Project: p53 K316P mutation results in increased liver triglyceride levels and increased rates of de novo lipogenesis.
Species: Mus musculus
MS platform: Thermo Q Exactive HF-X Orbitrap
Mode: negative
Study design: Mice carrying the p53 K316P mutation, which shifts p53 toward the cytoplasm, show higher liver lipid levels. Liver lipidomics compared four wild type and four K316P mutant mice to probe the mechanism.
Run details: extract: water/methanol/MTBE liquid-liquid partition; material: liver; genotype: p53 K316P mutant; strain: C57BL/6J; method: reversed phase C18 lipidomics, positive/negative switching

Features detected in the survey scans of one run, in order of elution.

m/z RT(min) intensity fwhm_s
863.5294 0.66 3.9e5 7
442.0196 0.66 6.9e4 5
374.9887 0.66 6.6e4 32
770.0773 0.68 6.8e4 13
297.2437 0.68 6.5e4 14
893.0425 0.69 1.1e5 14
331.0220 0.69 9.8e4 29
1202.8393 0.69 9.8e4 7
862.5317 0.71 1.3e5 7
1265.9823 0.71 1.2e5 29
327.0062 0.71 7.2e4 24
229.0721 0.71 7.0e4 25
1075.0752 0.73 1.3e5 12
254.9868 0.73 7.9e4 8
500.0424 0.76 7.1e4 5
228.9459 0.76 6.8e4 9
386.9882 0.76 6.0e4 8
218.7384 0.80 9.2e4 8
843.0649 0.80 8.9e4 21
416.9985 0.80 5.1e4 9
284.0201 0.82 5.6e4 5
464.9986 0.84 6.3e4 8
1217.8331 0.85 1.0e5 45
300.9915 0.85 8.1e4 20
428.9975 0.85 4.7e4 8
864.5497 0.88 1.1e5 26
473.0046 0.88 8.4e4 10
307.0000 0.88 7.3e4 7
392.9979 0.88 6.9e4 11
427.0011 0.88 6.4e4 12
242.9865 0.90 6.9e4 10
861.6184 0.92 9.6e4 7
380.9972 0.92 6.8e4 8
320.9974 0.92 5.4e4 8
1216.8310 0.94 1.5e5 52
258.0203 0.94 8.2e4 35
297.2440 0.94 8.1e4 4
500.0418 0.94 6.6e4 6
862.5283 0.95 1.1e5 11
1185.8339 0.97 1.1e5 28
1566.9644 0.97 1.1e5 25
332.9981 0.97 9.3e4 11
1202.8413 0.97 9.1e4 15
264.9910 0.97 7.1e4 14
365.0041 0.97 6.5e4 5
350.1260 0.99 9.0e4 7
893.0426 0.99 8.6e4 11
228.9455 0.99 8.4e4 35
257.0289 0.99 8.2e4 10
206.9724 0.99 8.0e4 6
379.0004 1.00 8.6e4 10
284.0203 1.00 8.0e4 9
683.0460 1.04 8.9e4 6
442.0195 1.04 8.2e4 18
218.7272 1.06 1.9e5 9
235.9263 1.06 7.1e4 6
862.6077 1.09 3.7e5 20
893.0420 1.11 9.9e4 15
350.9889 1.11 7.3e4 7
469.0116 1.11 6.7e4 13
357.0557 1.14 4.6e5 6
218.7318 1.14 2.4e5 9
302.0308 1.14 1.3e5 19
267.0739 1.16 1.2e6 6
293.0494 1.16 7.6e5 6
264.9347 1.16 4.4e5 6
582.2735 1.16 2.4e5 5
598.2474 1.16 1.3e5 6
496.2744 1.16 1.2e5 7
440.9997 1.16 9.9e4 22
348.9914 1.16 6.2e4 10
498.2903 1.18 1.1e6 10
347.0600 1.18 5.4e5 13
401.0641 1.18 1.7e5 17
1799.1129 1.18 1.5e5 13
300.9919 1.18 4.9e4 12
862.5899 1.21 2.9e5 19
601.3239 1.21 1.5e5 9
367.1057 1.23 5.9e5 11
214.1447 1.23 1.9e5 9
366.1094 1.23 1.7e5 9
351.2185 1.23 6.8e4 9
242.1762 1.25 7.9e5 11
228.1604 1.25 1.9e5 6
843.0653 1.25 1.3e5 26
272.9593 1.25 9.5e4 10
343.0002 1.25 7.3e4 13
349.2025 1.27 1.3e5 14
329.0429 1.27 9.4e4 11
487.3080 1.27 6.6e4 8
405.2650 1.30 1.8e5 12
533.3128 1.30 1.8e5 9
277.0739 1.30 1.4e5 9
374.2559 1.30 1.0e5 16
305.2237 1.30 9.8e4 9
200.1289 1.30 9.0e4 11
1198.8203 1.30 8.9e4 36
372.2395 1.30 6.7e4 9
379.0011 1.30 6.3e4 8
501.3231 1.32 1.2e5 12
229.1443 1.32 8.9e4 8
446.1728 1.32 6.1e4 8
492.9917 1.32 5.2e4 9
1185.8355 1.34 1.0e5 19
310.2390 1.34 7.6e4 14
229.0712 1.34 5.1e4 11
862.5260 1.36 1.0e5 14
264.9906 1.36 5.6e4 14
319.2029 1.38 1.2e5 13
329.2338 1.38 1.1e5 25
225.1495 1.38 9.9e4 16
292.2285 1.38 8.4e4 15
342.2289 1.38 8.1e4 19
324.2184 1.40 1.1e5 15
630.0444 1.40 6.2e4 15
297.2436 1.40 5.5e4 14
407.2806 1.42 6.2e5 19
376.2709 1.42 1.5e5 15
218.9881 1.42 4.8e4 8
243.1603 1.45 2.6e5 15
286.9930 1.45 1.2e5 89
306.9997 1.47 8.5e4 37
302.2068 1.49 1.1e5 10
326.2340 1.49 8.9e4 17
356.2446 1.49 8.4e4 19
310.9935 1.49 8.1e4 6
437.0230 1.49 6.4e4 9
501.0168 1.49 6.2e4 13
229.0741 1.49 6.2e4 8
374.2451 1.51 1.7e5 12
262.0750 1.51 1.2e5 9
529.3867 1.51 9.8e4 20
374.9883 1.51 8.5e4 9
492.9911 1.51 8.1e4 8
298.1563 1.51 6.9e4 13
250.9362 1.51 6.6e4 19
308.2235 1.53 2.2e5 20
313.2388 1.53 1.9e5 24
433.0105 1.53 8.8e4 18
468.3337 1.53 6.8e4 22
418.9953 1.53 6.8e4 9
500.3599 1.55 1.4e5 24
1217.8326 1.55 9.9e4 33
242.9864 1.55 9.4e4 14
486.3442 1.55 8.5e4 18
459.0269 1.55 8.3e4 10
257.0044 1.55 8.2e4 27
470.9886 1.55 6.8e4 8
348.9904 1.55 6.3e4 8
290.9871 1.55 6.2e4 14
408.2841 1.57 1.8e5 19
1202.8395 1.57 9.9e4 22
451.0011 1.57 8.6e4 20
323.0132 1.57 7.2e4 38
490.9955 1.57 7.1e4 11
1366.9771 1.59 6.9e4 6
379.0005 1.59 6.8e4 15
326.9886 1.59 6.6e4 15
456.3337 1.61 1.7e5 25
305.2238 1.61 1.3e5 17
482.3496 1.61 1.1e5 23
909.0379 1.61 1.1e5 52
421.2270 1.61 9.3e4 11
346.9943 1.61 7.7e4 11
383.0138 1.61 6.6e4 11
331.2493 1.63 1.4e5 16
311.2232 1.63 1.0e5 34
500.0419 1.63 8.5e4 9
358.2603 1.63 7.6e4 23
218.7346 1.65 1.7e5 42
1228.8302 1.65 1.0e5 23
529.3059 1.65 8.3e4 25
408.9919 1.65 8.0e4 20
469.0294 1.65 7.0e4 9
376.9859 1.65 5.5e4 13
862.5849 1.68 2.4e5 18
250.9949 1.68 9.1e4 9
1799.1169 1.68 8.6e4 10
447.0076 1.68 8.1e4 9
309.1744 1.70 5.7e5 27
431.1843 1.70 1.6e5 15
622.4816 1.70 1.3e5 24
861.5995 1.70 1.1e5 29
385.2238 1.70 9.4e4 15
245.0041 1.70 8.6e4 25
314.9876 1.70 7.5e4 25
371.0141 1.70 5.1e4 10
360.2760 1.72 2.5e5 15
843.0645 1.72 1.2e5 42
391.0011 1.72 1.1e5 36
1202.8383 1.72 8.8e4 10
257.0288 1.72 7.9e4 11
420.9922 1.72 7.0e4 8
863.5275 1.74 3.5e5 18
336.9909 1.74 8.1e4 15
394.9954 1.74 7.1e4 17
218.9877 1.74 5.1e4 8
397.2269 1.76 3.8e5 38
235.9259 1.76 3.2e5 8
485.2794 1.76 1.4e5 32
